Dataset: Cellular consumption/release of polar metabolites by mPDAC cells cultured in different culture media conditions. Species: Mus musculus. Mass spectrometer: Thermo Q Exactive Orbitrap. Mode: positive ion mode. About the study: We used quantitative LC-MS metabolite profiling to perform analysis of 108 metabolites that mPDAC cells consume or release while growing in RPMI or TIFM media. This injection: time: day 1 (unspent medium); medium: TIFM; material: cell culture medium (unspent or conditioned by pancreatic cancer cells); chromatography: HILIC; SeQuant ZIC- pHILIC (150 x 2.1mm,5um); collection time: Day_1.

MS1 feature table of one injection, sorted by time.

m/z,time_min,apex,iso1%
391.071,12.97,5.0e4,-
162.562,12.97,4.8e4,-
138.098,12.97,4.7e4,-
388.343,12.97,4.6e4,-
192.139,12.97,3.9e4,-
133.102,12.99,5.0e5,-
133.114,12.99,2.8e5,-
138.119,12.99,1.7e5,-
159.499,12.99,1.2e5,-
135.587,12.99,1.1e5,-
116.075,12.99,8.2e4,-
103.956,12.99,6.0e4,-
246.157,12.99,5.8e4,-
151.016,12.99,5.2e4,-
245.196,12.99,4.8e4,-
330.203,12.99,4.5e4,-
256.175,12.99,4.1e4,-
144.157,12.99,4.0e4,-
165.625,12.99,4.0e4,-
184.731,12.99,3.9e4,-
329.141,12.99,3.8e4,-
174.186,12.99,3.7e4,-
135.085,13.01,8.1e5,-
265.188,13.01,2.6e5,-
344.186,13.01,2.0e5,-
270.205,13.01,1.2e5,-
177.088,13.01,9.4e4,-
139.121,13.01,7.5e4,-
306.182,13.01,7.1e4,-
199.108,13.01,6.4e4,-
225.124,13.01,5.6e4,-
154.087,13.01,5.0e4,-
253.057,13.01,4.6e4,-
192.272,13.01,4.3e4,-
131.091,13.01,4.3e4,-
232.649,13.01,4.2e4,-
301.950,13.01,4.0e4,-
130.864,13.01,3.7e4,-
120.104,13.03,7.7e5,-
210.090,13.03,5.5e5,-
74.079,13.03,2.0e5,-
139.111,13.03,1.9e5,-
220.134,13.03,1.2e5,-
120.084,13.03,1.1e5,-
331.134,13.03,8.6e4,-
236.129,13.03,7.3e4,-
159.558,13.03,6.1e4,-
240.171,13.03,6.1e4,-
394.354,13.03,5.7e4,-
141.066,13.03,5.5e4,-
156.102,13.03,5.1e4,-
74.024,13.03,5.0e4,-
92.482,13.03,4.8e4,-
155.118,13.03,4.7e4,-
196.081,13.03,4.6e4,-
100.076,13.03,4.5e4,-
264.963,13.03,4.2e4,-
384.582,13.03,3.7e4,-
177.062,13.05,4.3e5,-
155.079,13.05,2.3e5,-
159.501,13.05,1.2e5,-
297.218,13.05,7.8e4,-
234.186,13.05,7.7e4,-
159.113,13.05,6.8e4,-
275.039,13.05,6.4e4,-
114.092,13.05,6.1e4,-
264.160,13.05,5.3e4,-
175.054,13.05,4.9e4,-
188.461,13.05,4.6e4,-
183.078,13.05,4.3e4,-
115.618,13.05,4.3e4,-
111.056,13.05,4.1e4,-
250.892,13.05,4.0e4,-
309.152,13.05,3.7e4,-
130.108,13.07,1.4e5,-
226.181,13.07,9.9e4,-
212.087,13.07,9.3e4,-
138.122,13.07,7.9e4,-
238.200,13.07,6.9e4,-
138.092,13.07,6.6e4,-
276.145,13.07,6.1e4,-
166.087,13.07,5.7e4,-
753.775,13.07,5.4e4,-
297.021,13.07,5.1e4,-
283.026,13.07,4.0e4,-
85.261,13.07,3.9e4,-
246.171,13.07,3.7e4,-
133.104,13.09,3.5e5,-
133.086,13.09,1.7e5,-
133.088,13.09,1.4e5,-
133.117,13.09,1.3e5,-
332.186,13.09,1.2e5,-
217.054,13.09,1.2e5,-
174.149,13.09,8.6e4,-
195.088,13.09,7.9e4,-
138.129,13.09,7.7e4,-
188.445,13.09,6.2e4,-
115.990,13.09,4.4e4,-
138.135,13.09,4.2e4,-
197.556,13.09,4.0e4,-
119.329,13.09,3.8e4,-
120.104,13.11,6.6e5,-
133.118,13.11,1.4e5,-
384.323,13.11,1.3e5,-
133.077,13.11,1.1e5,-
213.094,13.11,7.2e4,-
187.108,13.11,6.8e4,-
198.124,13.11,4.8e4,-
133.081,13.13,2.6e5,-
160.181,13.13,7.1e4,-
553.810,13.13,6.4e4,-
268.105,13.13,5.4e4,-
97.076,13.13,5.4e4,-
97.992,13.13,4.7e4,-
174.128,13.13,4.6e4,-
125.108,13.13,4.6e4,-
204.087,13.13,4.6e4,-
256.176,13.13,4.2e4,-
81.045,13.15,6.8e5,-
133.108,13.15,1.4e5,-
424.016,13.15,6.4e4,-
226.108,13.15,5.5e4,-
184.134,13.15,4.1e4,-
310.202,13.15,3.9e4,-
163.076,13.15,3.9e4,-
298.220,13.17,1.7e5,-
242.159,13.17,7.7e4,-
130.062,13.17,6.1e4,-
133.062,13.17,5.0e4,-
202.108,13.17,4.6e4,-
419.316,13.17,4.4e4,-
218.212,13.17,4.3e4,-
133.121,13.19,8.0e4,-
637.994,13.19,7.8e4,-
138.059,13.19,7.7e4,-
144.102,13.21,2.7e5,-
195.122,13.21,1.5e5,-
197.134,13.21,5.5e4,-
164.137,13.21,4.2e4,-
281.170,13.21,3.8e4,-
209.154,13.21,3.7e4,-
438.150,13.23,2.1e5,-
186.149,13.23,5.3e4,-
144.048,13.23,4.8e4,-
208.128,13.23,4.6e4,-
283.166,13.23,4.3e4,-
180.102,13.25,5.9e4,-
136.062,13.25,5.2e4,-
261.953,13.25,4.5e4,-
460.132,13.25,4.3e4,-
155.118,13.25,3.9e4,-
164.930,13.27,1.2e5,-
189.160,13.27,3.8e4,-
122.082,13.29,4.0e4,-
212.105,13.31,8.5e4,-
229.131,13.31,5.5e4,-
212.165,13.31,4.2e4,-
146.093,13.31,3.9e4,-
142.098,13.31,3.7e4,-
196.159,13.33,2.6e5,-
153.108,13.33,9.6e4,-
183.975,13.33,5.6e4,-
401.248,13.33,3.8e4,-
277.181,13.33,3.7e4,-
261.160,13.33,3.7e4,-
105.043,13.35,8.7e5,6
164.113,13.37,6.3e4,-
399.892,13.37,3.9e4,-
142.948,13.39,1.3e5,-
161.129,13.39,5.7e4,-
375.939,13.39,5.3e4,-
168.152,13.42,1.6e5,-
92.071,13.42,5.0e4,-
136.049,13.44,6.8e4,-
391.962,13.44,3.9e4,-
86.097,13.44,3.8e4,-
320.215,13.48,1.6e5,-
134.045,13.48,3.9e4,-
424.012,13.48,3.8e4,-
81.045,13.50,5.9e5,-
137.083,13.50,4.9e4,-
186.945,13.50,4.3e4,-
231.125,13.50,3.8e4,-
184.134,13.50,3.7e4,-
396.917,13.54,3.8e4,-
104.067,13.56,5.2e4,-
133.093,13.58,9.6e4,-
105.043,13.60,9.8e5,-
104.074,13.60,5.4e4,-
302.148,13.62,1.0e5,-
159.077,13.62,4.5e4,-
360.324,13.64,5.1e4,-
105.074,13.66,2.7e5,-
86.060,13.66,1.8e5,-
176.093,13.70,5.4e4,-
147.081,13.70,4.6e4,-
400.889,13.74,1.1e5,-
262.125,13.74,6.4e4,-
203.956,13.74,3.9e4,-
277.096,13.76,3.8e4,-
104.075,13.78,5.2e4,-
261.122,13.80,4.7e5,-
250.179,13.82,4.3e4,-
316.189,13.88,8.7e4,-
187.145,13.92,4.1e4,-
424.046,13.94,5.4e4,-
392.289,13.94,4.1e4,-
212.086,13.96,8.8e4,-
162.077,13.96,6.3e4,-
147.095,13.96,5.8e4,-
114.092,13.98,5.2e4,-
138.067,13.98,5.0e4,-
191.103,13.98,3.9e4,-
662.511,13.98,3.9e4,-
225.091,14.00,5.6e4,-
147.129,14.02,7.7e4,-
198.002,14.02,4.2e4,-
135.077,14.02,4.1e4,-
161.097,14.04,1.1e5,-
212.106,14.04,8.4e4,-
159.501,14.04,7.8e4,-
130.081,14.04,7.2e4,-
197.097,14.04,5.5e4,-
315.159,14.04,4.5e4,-
469.017,14.04,4.5e4,-
341.051,14.04,4.0e4,-
419.317,14.04,3.9e4,-
148.110,14.06,2.4e5,-
135.104,14.06,8.3e4,-
131.084,14.06,5.8e4,-
189.098,14.06,5.0e4,-
221.017,14.06,5.0e4,-
278.203,14.06,4.4e4,-
198.124,14.06,4.1e4,-
236.074,14.06,3.8e4,-
358.201,14.08,4.7e5,12
191.077,14.08,3.4e5,-
152.130,14.08,2.9e5,-
231.070,14.08,1.3e5,-
135.123,14.08,8.3e4,-
364.222,14.08,7.3e4,-
250.052,14.08,6.3e4,-
154.131,14.08,6.0e4,-
753.774,14.08,5.1e4,-
209.154,14.08,3.9e4,-
129.103,14.10,8.8e5,-
84.081,14.10,4.6e5,-
424.001,14.10,7.7e4,-
405.201,14.10,6.3e4,-
189.149,14.10,6.1e4,-
89.071,14.10,5.0e4,-
251.136,14.10,4.5e4,-
188.446,14.10,4.3e4,-
209.075,14.10,4.1e4,-
167.716,14.10,3.9e4,-
169.095,14.12,1.7e5,-
130.082,14.12,1.0e5,-
212.086,14.12,9.7e4,-
359.165,14.12,5.2e4,-
213.095,14.12,4.9e4,-
141.066,14.12,4.7e4,-
74.024,14.12,4.7e4,-
662.513,14.12,4.6e4,-
130.101,14.12,4.3e4,-
131.083,14.12,4.1e4,-
235.081,14.12,4.1e4,-
147.109,14.14,2.7e5,-
147.108,14.14,2.5e5,-
130.083,14.14,1.2e5,-
212.088,14.14,8.0e4,-
147.100,14.14,6.4e4,-
89.098,14.14,6.1e4,-
147.102,14.14,4.1e4,-
266.135,14.16,1.1e5,-
363.048,14.16,5.9e4,-
196.081,14.16,5.4e4,-
297.042,14.16,5.1e4,-
103.956,14.16,4.8e4,-
193.095,14.16,4.2e4,-
335.159,14.18,5.7e4,-
277.181,14.20,4.2e4,-
130.093,14.24,4.8e4,-
163.116,14.30,4.0e4,-
424.041,14.38,6.8e4,-
180.087,14.38,4.5e4,-
119.082,14.38,4.0e4,-
212.106,14.40,7.7e4,-
79.990,14.40,5.5e4,-
394.353,14.40,4.0e4,-
181.120,14.42,2.5e5,-
392.288,14.42,4.1e4,-
90.091,14.44,1.0e5,-
274.995,14.44,6.7e4,-
375.939,14.44,5.5e4,-
98.823,14.44,4.3e4,-
111.056,14.44,3.8e4,-
163.129,14.46,1.5e5,-
156.139,14.46,6.4e4,-
167.048,14.46,6.1e4,-
250.192,14.46,4.8e4,-
419.317,14.46,3.9e4,-
74.079,14.48,4.3e5,-
198.113,14.48,9.0e4,-
76.030,14.48,7.8e4,-
252.145,14.48,5.9e4,-
335.021,14.50,1.2e5,-
172.097,14.50,1.0e5,-
181.242,14.50,6.6e4,-
234.918,14.50,6.2e4,-
287.221,14.50,6.1e4,-
152.946,14.50,5.1e4,-
79.115,14.50,3.7e4,-
181.123,14.52,2.2e5,-
424.005,14.52,2.2e5,-
553.817,14.52,1.1e5,-
201.160,14.52,9.8e4,-
418.895,14.52,9.1e4,-
346.983,14.52,8.2e4,-
395.811,14.52,6.8e4,-
138.449,14.52,5.0e4,-
181.164,14.54,8.2e5,-
181.109,14.54,2.6e5,-
75.070,14.54,9.3e4,-
144.928,14.54,8.9e4,-
160.181,14.54,8.8e4,-
76.030,14.54,8.2e4,-
586.862,14.54,8.1e4,-
119.963,14.54,7.6e4,-
256.782,14.54,7.5e4,-
104.427,14.54,7.2e4,-
264.963,14.54,6.6e4,-
211.763,14.54,6.5e4,-
138.055,14.54,5.0e4,-
121.251,14.54,4.5e4,-
85.194,14.54,4.2e4,-
638.018,14.56,1.2e5,-
173.118,14.56,1.1e5,-
170.118,14.56,1.0e5,-
662.500,14.56,1.0e5,-
188.445,14.56,1.0e5,-
213.095,14.56,8.5e4,-
197.556,14.56,8.2e4,-
98.841,14.56,7.5e4,-
108.151,14.56,7.0e4,-
115.618,14.56,6.3e4,-
608.135,14.56,6.0e4,-
125.920,14.56,5.2e4,-
78.775,14.56,4.1e4,-
181.129,14.58,1.0e6,-
74.079,14.58,7.3e5,-
181.124,14.58,3.5e5,-
181.173,14.58,3.3e5,-
181.104,14.58,3.0e5,-
637.993,14.58,1.7e5,-
176.117,14.58,9.6e4,-
117.451,14.58,6.0e4,-
80.151,14.58,5.6e4,-
73.611,14.58,5.3e4,-
246.244,14.60,1.4e5,-
662.516,14.60,1.1e5,-
199.145,14.60,1.1e5,-
138.063,14.60,7.8e4,-
144.157,14.60,7.1e4,-
86.032,14.60,6.7e4,-
81.207,14.60,6.6e4,-
116.007,14.60,6.1e4,-
121.088,14.62,3.6e5,-
163.129,14.62,2.6e5,-
392.228,14.62,1.7e5,-
90.091,14.62,1.5e5,-
75.070,14.62,1.5e5,-
523.468,14.62,1.3e5,-
159.557,14.62,1.2e5,-
138.059,14.62,1.0e5,-
163.109,14.62,9.3e4,-
184.731,14.62,9.0e4,-
271.385,14.62,8.3e4,-
340.878,14.62,8.3e4,-
149.337,14.62,8.2e4,-
128.709,14.62,7.8e4,-
109.809,14.62,7.7e4,-
85.213,14.62,5.5e4,-
72.399,14.62,4.9e4,-
182.146,14.64,5.8e5,-
203.121,14.64,5.4e5,-
179.133,14.64,4.7e5,-
76.030,14.64,1.2e5,-
523.458,14.64,1.2e5,-
89.217,14.64,1.0e5,-
133.073,14.64,9.6e4,-
92.482,14.64,9.4e4,-
221.040,14.64,9.1e4,-
94.785,14.64,8.3e4,-
384.586,14.64,8.0e4,-
411.563,14.64,7.4e4,-
167.057,14.64,6.7e4,-
130.864,14.64,5.6e4,-
85.196,14.64,5.3e4,-
75.805,14.64,5.2e4,-
87.603,14.64,5.1e4,-
